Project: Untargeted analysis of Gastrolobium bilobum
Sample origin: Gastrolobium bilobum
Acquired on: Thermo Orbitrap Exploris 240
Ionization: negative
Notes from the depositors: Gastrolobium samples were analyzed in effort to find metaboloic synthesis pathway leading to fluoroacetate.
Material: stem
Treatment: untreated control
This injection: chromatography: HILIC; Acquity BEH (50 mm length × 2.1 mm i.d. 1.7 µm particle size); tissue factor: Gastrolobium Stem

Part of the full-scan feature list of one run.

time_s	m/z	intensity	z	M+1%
125	482.0369	2.1e5	1	27
125	400.0918	2.1e5	-	-
125	227.0553	1.4e5	-	-
125	642.0353	1.3e5	-	-
125	439.0073	1.3e5	-	-
125	96.7797	1.0e5	-	-
125	436.0318	8.7e4	-	-
125	203.9368	7.5e4	-	-
125	186.9342	7.3e4	-	-
125	267.9529	7.3e4	-	-
125	415.1095	7.0e4	-	-
125	143.9520	6.9e4	-	-
125	96.7781	6.2e4	-	-
125	729.2303	5.5e5	1	30
125	491.1619	4.8e5	-	-
125	379.0824	4.2e5	-	-
125	390.8705	1.4e5	-	-
125	429.1249	1.1e5	-	-
125	417.1253	9.2e4	-	-
125	471.0761	8.1e4	-	-
125	751.2126	5.6e4	-	-
125	180.0597	5.2e4	-	-
125	56.1225	4.5e4	-	-
125	98.9068	1.7e5	-	-
125	441.0053	1.4e5	-	-
125	487.1086	6.9e4	-	-
125	219.0147	6.5e4	-	-
125	401.1301	2.8e5	-	-
125	59.2419	2.3e5	-	-
125	210.8839	6.1e4	-	-
125	82.9719	5.6e4	-	-
125	469.1176	1.4e5	-	-
125	227.0599	9.1e4	-	-
125	601.1593	7.6e4	-	-
125	142.8966	6.0e4	-	-
125	355.1250	5.2e4	-	-
125	203.0741	5.1e4	-	-
126	509.0211	1.3e5	-	-
126	418.1202	1.0e5	-	-
126	591.0766	5.8e4	-	-
126	68.9958	1.5e5	-	-
126	326.9034	1.3e5	-	-
126	505.1775	4.6e5	1	25
126	359.1197	4.2e5	1	15
126	427.1071	4.0e5	1	16
126	376.1097	3.1e5	1	21
126	313.1141	2.3e5	-	-
126	367.9066	1.4e5	-	-
126	258.9159	1.3e5	-	-
126	349.0903	1.2e5	-	-
126	182.9977	1.1e5	-	-
126	155.8741	9.8e4	-	-
126	157.8719	7.0e4	-	-
126	229.0089	4.5e4	-	-
126	136.8631	3.5e5	-	-
126	281.0878	3.4e5	-	-
126	349.0754	1.0e5	-	-
126	363.9732	4.5e4	-	-
126	248.9603	1.8e5	-	-
126	394.8906	1.3e5	-	-
126	316.9479	1.1e5	-	-
126	299.9192	3.8e5	-	-
126	145.0619	2.5e5	-	-
126	225.0617	1.6e5	-	-
126	197.9633	1.4e5	-	-
126	371.1196	1.2e5	-	-
126	207.0511	1.1e5	-	-
126	215.0329	8.2e4	-	-
126	349.0242	5.3e4	-	-
126	222.9835	4.5e4	-	-
127	213.0493	1.9e5	-	-
127	146.9660	1.7e5	-	-
127	281.0368	8.0e4	-	-
127	163.9857	6.4e4	-	-
127	359.1072	5.8e4	-	-
127	384.9354	5.0e4	-	-
127	293.0490	4.5e4	-	-
127	132.9918	5.1e5	-	-
127	327.0311	3.5e5	-	-
127	68.0016	1.2e5	-	-
127	180.9731	1.1e5	-	-
127	138.8601	9.5e4	-	-
127	129.9758	9.1e4	-	-
127	290.9811	8.8e4	-	-
127	247.9601	7.0e4	-	-
127	395.0184	5.7e4	-	-
127	249.0149	5.1e4	-	-
127	79.0176	4.8e4	-	-
127	182.9750	4.8e4	-	-
127	182.9981	1.1e5	-	-
127	226.9964	5.2e4	-	-
127	313.0308	2.0e5	-	-
127	68.9959	1.3e5	-	-
127	290.9523	1.2e5	-	-
127	305.0127	8.6e4	-	-
127	226.8012	6.5e4	-	-
127	240.0102	1.4e5	-	-
127	277.0371	1.3e5	-	-
127	307.9975	9.3e4	-	-
127	381.0179	8.2e4	-	-
127	446.1515	8.2e4	-	-
127	144.9918	6.1e4	-	-
127	399.9713	4.7e4	-	-
128	104.0353	5.2e5	-	-
128	318.0808	3.5e5	1	9
128	172.0227	2.6e5	-	-
128	189.0130	1.6e5	-	-
128	231.0597	9.4e4	-	-
128	365.0216	8.8e4	-	-
128	203.9602	8.7e4	-	-
128	121.0394	4.5e4	-	-
128	383.0839	1.4e5	-	-
128	273.9788	1.3e5	-	-
128	91.0000	3.8e5	-	-
128	243.0347	1.1e5	-	-
128	405.0652	9.5e4	-	-
128	258.0707	8.4e4	-	-
128	163.0612	7.0e4	-	-
128	203.9367	5.8e4	-	-
128	254.0154	4.7e4	-	-
128	175.0473	3.4e5	-	-
128	132.0414	1.3e5	-	-
128	367.1107	9.0e4	-	-
128	384.1230	3.6e5	1	21
128	233.9296	3.2e5	-	-
128	331.9842	3.2e5	-	-
128	68.9958	1.4e5	-	-
128	329.0827	1.3e5	-	-
128	421.0566	9.3e4	-	-
128	135.0299	8.6e4	-	-
128	209.0667	5.4e5	1	9
128	185.9474	8.5e4	-	-
128	431.0119	7.9e4	-	-
128	276.9764	7.0e4	-	-
128	116.9286	6.7e4	-	-
128	301.0556	6.5e4	-	-
128	413.0790	6.2e4	-	-
128	189.0048	6.2e4	-	-
128	383.1357	5.7e4	-	-
128	339.9617	4.9e4	-	-
129	263.0997	4.0e5	-	-
129	353.0691	3.5e5	-	-
129	315.0422	3.0e5	-	-
129	216.0239	2.3e5	-	-
129	147.0299	2.2e5	-	-
129	188.9419	1.9e5	-	-
129	439.1171	1.4e5	-	-
129	175.9417	6.3e4	-	-
129	129.0193	5.6e4	-	-
129	157.9314	5.4e4	-	-
129	345.0917	4.1e5	-	-
129	363.0246	2.4e5	-	-
129	149.0455	1.9e5	-	-
129	473.1623	1.4e5	-	-
129	115.0037	1.2e5	-	-
129	507.1044	1.2e5	-	-
129	251.0050	1.0e5	-	-
129	227.0581	8.6e4	-	-
129	297.0311	8.5e4	-	-
129	517.0596	7.6e4	-	-
129	267.9529	7.2e4	-	-
129	405.0411	5.3e4	-	-
129	142.9447	4.7e4	-	-
129	352.9957	4.6e4	-	-
129	317.9799	1.4e5	-	-
129	269.9798	8.5e4	-	-
129	273.0205	7.7e4	-	-
129	230.9412	6.6e4	-	-
129	161.0455	6.5e4	-	-
129	267.0211	2.6e5	-	-
129	249.9424	8.7e4	-	-
129	143.9521	6.3e4	-	-
129	671.8054	9.6e4	-	-
129	298.9581	6.2e4	-	-
129	230.9710	1.3e5	-	-
129	335.0083	1.0e5	-	-
129	289.0401	7.1e4	-	-
129	254.0155	4.9e4	-	-
129	68.9959	1.3e5	-	-
129	377.0287	5.7e4	-	-
130	197.9633	1.5e5	-	-
130	182.9780	1.2e5	-	-
130	157.8721	4.8e4	-	-
130	260.0470	5.8e4	-	-
130	365.0215	5.5e4	-	-
130	300.0813	1.1e5	-	-
130	390.8704	2.0e5	1	36
130	347.0596	9.4e4	-	-
130	322.0634	7.1e4	-	-
130	266.0048	6.2e4	-	-
130	305.0490	4.9e5	1	10
130	236.0152	2.9e5	-	-
130	214.0333	2.9e5	-	-
130	315.0811	2.4e5	-	-
130	360.0913	1.7e5	-	-
130	338.1092	1.7e5	-	-
130	304.0026	1.3e5	-	-
130	355.0458	1.3e5	-	-
130	286.9740	1.0e5	-	-
130	313.9582	9.3e4	-	-
130	245.9708	8.6e4	-	-
130	231.0235	7.8e4	-	-
130	217.9918	7.1e4	-	-
130	300.9199	6.2e4	-	-
130	371.9902	5.4e4	-	-
130	168.0280	4.8e4	-	-
130	382.0731	4.6e4	-	-
130	254.0518	2.7e5	-	-
130	337.0633	1.6e5	-	-
130	128.0353	9.5e4	-	-
130	359.0453	8.5e4	-	-
130	362.8754	8.2e4	-	-
130	325.0776	6.5e4	-	-
130	408.8807	5.1e4	-	-
130	302.0493	4.6e4	-	-
130	343.0459	8.8e4	-	-
130	186.9342	5.4e4	-	-
130	82.9719	5.4e4	-	-
131	293.0491	4.8e5	-	-
131	242.0518	3.0e5	-	-
131	217.0298	2.3e5	-	-
131	182.9778	1.2e5	-	-
131	227.0533	7.7e4	-	-
131	194.9885	5.8e4	-	-
131	226.9964	5.1e4	-	-
131	96.0203	4.6e4	-	-
131	326.9034	1.9e5	-	-
131	68.9959	1.3e5	-	-
131	98.9068	9.5e4	-	-
131	128.9596	6.4e4	-	-
131	405.1015	5.6e5	1	19
131	327.0310	3.5e5	1	10
131	290.9524	1.1e5	-	-
131	114.9899	5.4e4	-	-
131	273.0203	5.2e4	-	-
131	132.9918	5.2e5	-	-
132	316.9480	1.0e5	-	-
132	269.0879	8.3e4	-	-
132	290.9811	8.1e4	-	-
132	102.9489	5.7e4	-	-
132	188.9421	4.5e4	-	-
132	57.9757	4.4e4	-	-
132	367.9066	1.2e5	-	-
132	461.1512	1.0e5	-	-
132	332.0836	7.8e4	-	-
132	192.8406	5.4e4	-	-
132	79.0176	5.3e4	-	-
132	277.0373	1.7e5	-	-
132	288.9546	1.5e5	-	-
132	238.9938	7.5e4	-	-
132	249.0148	7.0e4	-	-
132	210.8842	6.3e4	-	-
132	377.0857	5.1e4	-	-
132	157.8719	6.8e4	-	-
132	248.9604	2.3e5	-	-
132	171.0064	1.9e5	-	-
132	469.1175	7.4e4	-	-
132	455.1020	6.3e4	-	-
132	212.8818	5.7e4	-	-
133	401.1301	1.1e5	-	-
133	418.1204	7.2e4	-	-
133	547.1883	6.6e4	-	-
133	391.1014	4.7e4	-	-
133	294.9821	4.5e4	-	-
133	247.9600	8.5e4	-	-
133	316.7391	7.1e4	-	-
133	68.9959	1.4e5	-	-
133	80.0016	6.3e4	-	-
133	330.0444	1.0e5	-	-
133	395.0184	6.1e4	-	-
133	262.0569	3.2e5	1	14
133	258.9159	1.5e5	-	-
133	170.8709	5.6e4	-	-
133	222.9837	5.5e4	-	-
133	349.8671	5.2e4	-	-
134	197.9632	2.7e5	-	-
134	394.8907	1.2e5	-	-
134	379.1013	7.6e4	-	-
134	384.9355	5.0e4	-	-
134	129.9758	1.3e5	-	-
134	180.9731	1.3e5	-	-
134	389.1301	1.2e5	-	-
134	535.1879	6.0e4	-	-
134	146.9660	4.1e5	-	-
134	406.1204	1.1e5	-	-
134	343.1246	1.0e5	-	-
134	457.1179	9.1e4	-	-
134	135.0425	4.9e4	-	-
134	180.8997	6.9e4	-	-
134	328.9039	6.6e4	-	-
134	188.9331	4.8e4	-	-
134	174.9561	1.3e5	-	-
134	182.9779	1.3e5	-	-
135	159.8868	6.4e4	-	-
135	335.0598	1.3e5	-	-
135	311.0151	4.9e4	-	-
135	355.0460	2.5e5	-	-
135	248.9217	1.6e5	-	-
135	459.1353	1.3e5	-	-
135	387.0312	1.1e5	-	-
135	306.0767	7.4e4	-	-
135	366.9972	4.9e4	-	-
135	388.8759	4.5e4	-	-
135	195.0510	4.5e5	1	8
135	330.0678	1.1e5	-	-
135	186.9341	9.6e4	-	-
135	267.9529	8.9e4	-	-
135	115.0036	8.8e4	-	-
135	157.9314	8.4e4	-	-
135	175.9418	6.7e4	-	-
135	352.9030	5.7e4	-	-
135	300.9201	5.7e4	-	-
135	254.9265	5.0e4	-	-
135	233.9298	4.0e5	-	-
135	365.0491	3.6e5	-	-
135	390.8705	3.2e5	-	-
135	325.0776	2.7e5	-	-
135	188.9416	2.0e5	-	-
135	227.0547	8.6e4	-	-
135	264.8818	8.2e4	-	-
135	229.0089	7.8e4	-	-
135	191.0675	7.0e4	-	-
135	332.8696	6.7e4	-	-
135	189.9403	5.9e4	-	-
135	242.8998	4.9e4	-	-
135	134.0176	2.9e5	-	-
135	87.0087	1.4e5	-	-
135	249.9423	1.4e5	-	-
135	185.9474	1.0e5	-	-
135	227.0598	8.5e4	-	-
135	203.9367	8.5e4	-	-
135	408.8809	5.5e4	-	-
135	252.9731	5.3e4	-	-
135	193.0354	4.8e4	-	-
135	164.9570	2.0e5	-	-
135	376.0555	1.0e5	-	-
135	230.9126	7.8e4	-	-
135	384.8403	5.2e4	-	-
135	220.9623	4.6e4	-	-
136	306.0523	8.0e4	-	-
136	305.8850	7.5e4	-	-
136	401.1302	5.4e4	-	-
136	129.0192	4.7e4	-	-
136	218.9653	1.2e5	-	-
136	284.9160	1.2e5	-	-
136	68.9959	1.2e5	-	-
136	237.0616	8.0e4	-	-
136	316.8533	7.1e4	-	-
136	141.9364	4.9e4	-	-
136	346.9783	1.8e5	-	-
136	147.0299	1.4e5	-	-
136	198.9179	5.9e4	-	-
136	198.8947	5.8e4	-	-
136	131.0714	5.5e4	-	-
136	331.9842	4.2e5	1	18
136	216.9284	3.0e5	-	-
136	362.8752	2.0e5	1	27
136	317.0103	1.9e5	-	-
136	336.8873	1.7e5	-	-
136	227.9368	1.4e5	-	-
136	391.8712	1.1e5	-	-
136	273.9424	1.1e5	-	-
136	434.8642	1.1e5	-	-
136	311.8511	5.5e4	-	-
136	168.9813	4.3e5	-	-
136	136.8631	3.9e5	-	-
136	159.9652	1.8e5	-	-
136	532.8407	1.3e5	-	-
136	283.9031	1.1e5	-	-
136	157.8720	5.8e4	-	-
136	466.8010	4.7e4	-	-
136	314.9055	4.2e5	-	-
136	387.0101	1.7e5	-	-
136	166.9751	1.6e5	-	-
136	224.8035	1.2e5	-	-
136	460.9464	1.2e5	-	-
136	226.8012	8.1e4	-	-
136	619.8261	6.3e4	-	-
136	630.8177	5.7e4	-	-
136	173.0091	5.7e4	-	-
136	635.7959	5.4e4	-	-
136	387.8461	1.6e5	-	-
136	264.9518	7.9e4	-	-
136	586.8076	7.3e4	-	-
136	236.7591	5.0e4	-	-
136	334.8798	4.6e4	-	-
136	439.8169	4.4e4	-	-
137	510.8591	2.3e5	-	-
137	542.7966	9.9e4	-	-
137	512.8223	6.4e4	-	-
137	196.8947	3.9e5	-	-
137	294.9276	2.9e5	-	-
137	78.9590	2.4e5	-	-
137	586.8542	1.3e5	-	-
137	158.9254	1.1e5	-	-
137	98.9738	1.0e5	-	-
137	132.0302	9.2e4	-	-
137	392.9045	6.0e4	-	-
137	488.8773	4.5e5	-	-
137	68.9959	7.6e4	-	-
